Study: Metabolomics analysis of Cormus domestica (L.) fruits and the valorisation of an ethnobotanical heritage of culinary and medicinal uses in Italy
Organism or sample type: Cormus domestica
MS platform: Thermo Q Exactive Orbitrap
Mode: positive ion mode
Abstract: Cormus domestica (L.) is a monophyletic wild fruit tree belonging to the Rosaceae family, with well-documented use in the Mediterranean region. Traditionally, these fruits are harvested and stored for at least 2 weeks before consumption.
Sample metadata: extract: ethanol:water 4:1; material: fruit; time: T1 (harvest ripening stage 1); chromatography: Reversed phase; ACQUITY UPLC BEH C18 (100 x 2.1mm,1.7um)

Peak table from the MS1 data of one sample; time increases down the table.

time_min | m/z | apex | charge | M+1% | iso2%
0.02 | 102.9700 | 3.7e6 | - | - | -
0.03 | 163.0598 | 1.9e6 | - | - | -
0.03 | 113.9635 | 1.8e6 | - | - | -
0.04 | 85.0282 | 3.3e6 | - | - | -
0.06 | 102.9700 | 4.0e6 | - | - | -
0.06 | 391.2837 | 1.1e6 | - | - | -
0.10 | 99.0803 | 9.7e5 | - | - | -
0.13 | 143.0336 | 1.6e6 | - | - | -
0.15 | 97.0283 | 2.0e6 | - | - | -
0.15 | 143.0336 | 1.6e6 | 1 | 8 | -
0.15 | 109.0283 | 9.8e5 | - | - | -
0.15 | 102.9701 | 4.2e6 | - | - | -
0.15 | 183.0861 | 2.5e6 | - | - | -
0.15 | 117.0544 | 2.1e6 | - | - | -
0.15 | 99.0439 | 2.0e6 | - | - | -
0.15 | 161.9693 | 1.4e6 | - | - | -
0.16 | 282.2789 | 9.3e6 | 1 | 19 | 1
0.16 | 130.1588 | 8.4e6 | 1 | 9 | -
0.16 | 255.2315 | 1.8e6 | - | - | -
0.16 | 113.0231 | 1.4e6 | - | - | -
0.17 | 103.0388 | 1.5e6 | - | - | -
0.19 | 127.0388 | 7.5e6 | - | - | -
0.19 | 123.0551 | 1.3e6 | - | - | -
0.28 | 172.9921 | 2.2e6 | - | - | -
0.28 | 118.0861 | 6.3e6 | - | - | -
0.28 | 129.0520 | 4.1e6 | - | - | -
0.32 | 121.9659 | 1.6e6 | - | - | -
0.33 | 143.0337 | 1.6e6 | - | - | -
0.35 | 148.9756 | 1.2e6 | - | - | -
0.36 | 102.9701 | 4.1e6 | - | - | -
0.36 | 122.0962 | 2.1e6 | - | - | -
0.38 | 132.9580 | 4.5e6 | - | - | -
0.38 | 150.9686 | 3.6e6 | - | - | -
0.38 | 104.9632 | 2.4e6 | - | - | -
0.38 | 159.9689 | 2.1e6 | - | - | -
0.38 | 164.9842 | 2.1e6 | - | - | -
0.38 | 173.9845 | 1.2e6 | - | - | -
0.38 | 118.9788 | 1.0e6 | - | - | -
0.38 | 136.9529 | 9.9e5 | - | - | -
0.38 | 84.9595 | 5.4e6 | - | - | -
0.38 | 102.1276 | 3.1e6 | - | - | -
0.39 | 111.0231 | 3.8e6 | - | - | -
0.39 | 125.0387 | 3.6e6 | - | - | -
0.39 | 283.2629 | 2.0e6 | - | - | -
0.39 | 139.0179 | 1.8e6 | - | - | -
0.39 | 271.2628 | 1.6e6 | - | - | -
0.39 | 153.0332 | 9.1e5 | - | - | -
0.40 | 191.0224 | 2.9e6 | - | - | -
0.40 | 175.0449 | 1.5e6 | - | - | -
0.40 | 156.0139 | 7.0e6 | 1 | 10 | -
0.40 | 151.0350 | 4.6e6 | - | - | -
0.40 | 160.9597 | 1.9e6 | - | - | -
0.40 | 70.9803 | 1.5e6 | - | - | -
0.40 | 220.9431 | 1.4e6 | - | - | -
0.40 | 174.9753 | 1.3e6 | - | - | -
0.40 | 572.8353 | 1.2e6 | - | - | -
0.41 | 217.9507 | 9.3e6 | 1 | 14 | -
0.41 | 179.0397 | 9.3e6 | 1 | 11 | 17
0.41 | 143.0355 | 9.1e6 | 1 | 12 | 10
0.41 | 171.9914 | 8.9e6 | - | - | -
0.41 | 138.9912 | 8.5e6 | - | - | -
0.41 | 165.0605 | 8.2e6 | 1 | 12 | 16
0.41 | 161.0292 | 7.3e6 | 1 | 16 | 17
0.41 | 160.0452 | 5.7e6 | - | - | -
0.41 | 249.0451 | 5.7e6 | 1 | 12 | 17
0.41 | 346.9082 | 5.7e6 | 1 | 15 | 18
0.41 | 250.9384 | 5.3e6 | - | - | -
0.41 | 152.0456 | 5.1e6 | 1 | 9 | -
0.41 | 138.9890 | 5.1e6 | - | - | -
0.41 | 89.1071 | 5.0e6 | - | - | -
0.41 | 124.9735 | 4.8e6 | - | - | -
0.41 | 262.9921 | 4.8e6 | - | - | -
0.41 | 177.0067 | 4.6e6 | - | - | -
0.41 | 176.9704 | 4.6e6 | - | - | -
0.41 | 265.0228 | 4.6e6 | - | - | -
0.41 | 144.9805 | 4.4e6 | - | - | -
0.41 | 241.9992 | 4.3e6 | 1 | 24 | 27
0.41 | 114.0398 | 4.2e6 | 1 | 16 | 17
0.41 | 100.0242 | 4.1e6 | 1 | 14 | 21
0.41 | 239.9662 | 4.0e6 | - | - | -
0.41 | 166.0248 | 4.0e6 | - | - | -
0.41 | 328.8975 | 3.9e6 | 1 | 12 | 24
0.41 | 330.9306 | 3.6e6 | 1 | 25 | 31
0.41 | 158.9629 | 3.5e6 | - | - | -
0.41 | 140.9522 | 3.5e6 | - | - | -
0.41 | 182.9620 | 3.4e6 | 1 | 21 | 34
0.41 | 73.0133 | 3.3e6 | - | - | -
0.41 | 264.9541 | 3.3e6 | - | - | -
0.41 | 152.0093 | 3.3e6 | - | - | -
0.41 | 152.9683 | 3.3e6 | - | - | -
0.41 | 344.8751 | 3.0e6 | - | - | -
0.41 | 442.8777 | 2.9e6 | 1 | 37 | 33
0.41 | 458.8552 | 2.7e6 | - | - | -
0.41 | 254.9323 | 2.7e6 | - | - | -
0.41 | 360.9236 | 2.5e6 | - | - | -
0.41 | 109.0344 | 2.4e6 | - | - | -
0.41 | 167.0127 | 2.4e6 | - | - | -
0.41 | 256.0148 | 2.3e6 | - | - | -
0.41 | 256.8943 | 2.2e6 | - | - | -
0.41 | 195.0174 | 2.2e6 | - | - | -
0.41 | 93.0214 | 2.2e6 | - | - | -
0.41 | 344.9461 | 2.1e6 | - | - | -
0.41 | 257.9766 | 2.1e6 | - | - | -
0.41 | 362.8857 | 2.1e6 | - | - | -
0.41 | 398.9052 | 2.0e6 | - | - | -
0.41 | 92.0247 | 1.9e6 | - | - | -
0.41 | 182.9021 | 1.8e6 | - | - | -
0.41 | 174.0245 | 1.8e6 | - | - | -
0.41 | 144.9478 | 1.8e6 | - | - | -
0.41 | 162.0072 | 1.8e6 | - | - | -
0.41 | 348.9411 | 1.7e6 | - | - | -
0.41 | 174.9911 | 1.7e6 | - | - | -
0.41 | 258.9277 | 1.7e6 | - | - | -
0.41 | 272.9430 | 1.7e6 | - | - | -
0.41 | 194.9810 | 1.7e6 | - | - | -
0.41 | 236.9939 | 1.6e6 | - | - | -
0.41 | 172.9786 | 1.5e6 | - | - | -
0.41 | 110.9599 | 1.5e6 | - | - | -
0.41 | 86.0255 | 1.4e6 | - | - | -
0.41 | 274.9401 | 1.4e6 | - | - | -
0.41 | 223.9887 | 1.4e6 | - | - | -
0.41 | 260.9241 | 1.4e6 | - | - | -
0.41 | 556.8575 | 1.4e6 | - | - | -
0.41 | 258.8914 | 1.3e6 | - | - | -
0.41 | 174.0609 | 1.3e6 | - | - | -
0.41 | 362.9568 | 1.2e6 | - | - | -
0.41 | 118.0347 | 1.2e6 | - | - | -
0.41 | 242.9139 | 1.2e6 | - | - | -
0.41 | 222.9785 | 1.1e6 | - | - | -
0.41 | 302.9358 | 1.1e6 | - | - | -
0.41 | 124.9757 | 1.0e6 | - | - | -
0.41 | 221.1491 | 1.0e6 | - | - | -
0.41 | 157.0146 | 1.0e6 | - | - | -
0.41 | 276.9386 | 9.9e5 | - | - | -
0.41 | 268.9475 | 9.7e5 | - | - | -
0.41 | 176.0226 | 9.6e5 | - | - | -
0.41 | 170.0295 | 9.3e5 | - | - | -
0.41 | 161.0117 | 9.3e5 | - | - | -
0.41 | 162.0427 | 9.2e5 | - | - | -
0.41 | 111.0093 | 6.6e6 | - | - | -
0.41 | 251.1598 | 5.9e6 | 1 | 12 | -
0.41 | 88.9524 | 5.5e6 | - | - | -
0.41 | 72.0806 | 3.1e6 | - | - | -
0.41 | 142.9491 | 2.3e6 | - | - | -
0.41 | 151.9494 | 2.3e6 | 1 | 18 | -
0.41 | 82.0136 | 2.1e6 | - | - | -
0.41 | 129.9789 | 1.9e6 | - | - | -
0.41 | 286.9582 | 1.9e6 | 1 | 33 | 48
0.41 | 159.0499 | 1.9e6 | - | - | -
0.41 | 70.9794 | 1.8e6 | - | - | -
0.41 | 312.9199 | 1.7e6 | - | - | -
0.41 | 240.9168 | 1.6e6 | - | - | -
0.41 | 90.5257 | 1.4e6 | - | - | -
0.41 | 256.9296 | 1.4e6 | - | - | -
0.41 | 255.9437 | 1.2e6 | - | - | -
0.41 | 270.9100 | 1.1e6 | - | - | -
0.41 | 160.9928 | 1.1e6 | - | - | -
0.41 | 190.0021 | 1.0e6 | - | - | -
0.41 | 173.0657 | 1.0e6 | - | - | -
0.41 | 364.9183 | 9.3e5 | - | - | -
0.41 | 177.0241 | 9.3e5 | - | - | -
0.42 | 149.9526 | 4.5e6 | - | - | -
0.42 | 199.1074 | 1.6e6 | - | - | -
0.42 | 116.0705 | 1.0e6 | - | - | -
0.42 | 474.8328 | 1.0e6 | - | - | -
0.42 | 156.0419 | 5.4e6 | - | - | -
0.42 | 234.1809 | 2.8e6 | - | - | -
0.42 | 130.0861 | 2.1e6 | - | - | -
0.42 | 156.0765 | 1.7e6 | - | - | -
0.42 | 429.2397 | 1.4e6 | - | - | -
0.42 | 145.0260 | 1.1e6 | - | - | -
0.43 | 168.9208 | 2.1e6 | - | - | -
0.43 | 284.1369 | 1.3e6 | - | - | -
0.43 | 228.9088 | 1.0e6 | - | - | -
0.44 | 404.8272 | 7.1e6 | - | - | -
0.44 | 488.7887 | 6.5e6 | - | - | -
0.44 | 420.8047 | 5.9e6 | - | - | -
0.44 | 504.7659 | 5.1e6 | - | - | -
0.44 | 490.7862 | 3.5e6 | - | - | -
0.44 | 572.7504 | 3.5e6 | - | - | -
0.44 | 338.8413 | 3.2e6 | - | - | -
0.44 | 588.7274 | 2.4e6 | - | - | -
0.44 | 506.7641 | 1.9e6 | - | - | -
0.44 | 574.7482 | 1.9e6 | - | - | -
0.44 | 656.7114 | 1.8e6 | - | - | -
0.44 | 658.7097 | 1.4e6 | - | - | -
0.44 | 254.8802 | 1.3e6 | - | - | -
0.44 | 189.1595 | 1.3e6 | - | - | -
0.44 | 590.7251 | 1.1e6 | - | - | -
0.44 | 672.6888 | 1.1e6 | - | - | -
0.44 | 740.6731 | 1.0e6 | - | - | -
0.44 | 526.7569 | 7.3e6 | - | - | -
0.44 | 358.8342 | 6.2e6 | - | - | -
0.44 | 190.9117 | 4.8e6 | - | - | -
0.44 | 320.2348 | 4.5e6 | 1 | 21 | -
0.44 | 276.8711 | 3.9e6 | - | - | -
0.44 | 462.7654 | 3.6e6 | - | - | -
0.44 | 251.0304 | 3.6e6 | - | - | -
0.44 | 213.0745 | 2.9e6 | - | - | -
0.44 | 266.1595 | 2.6e6 | - | - | -
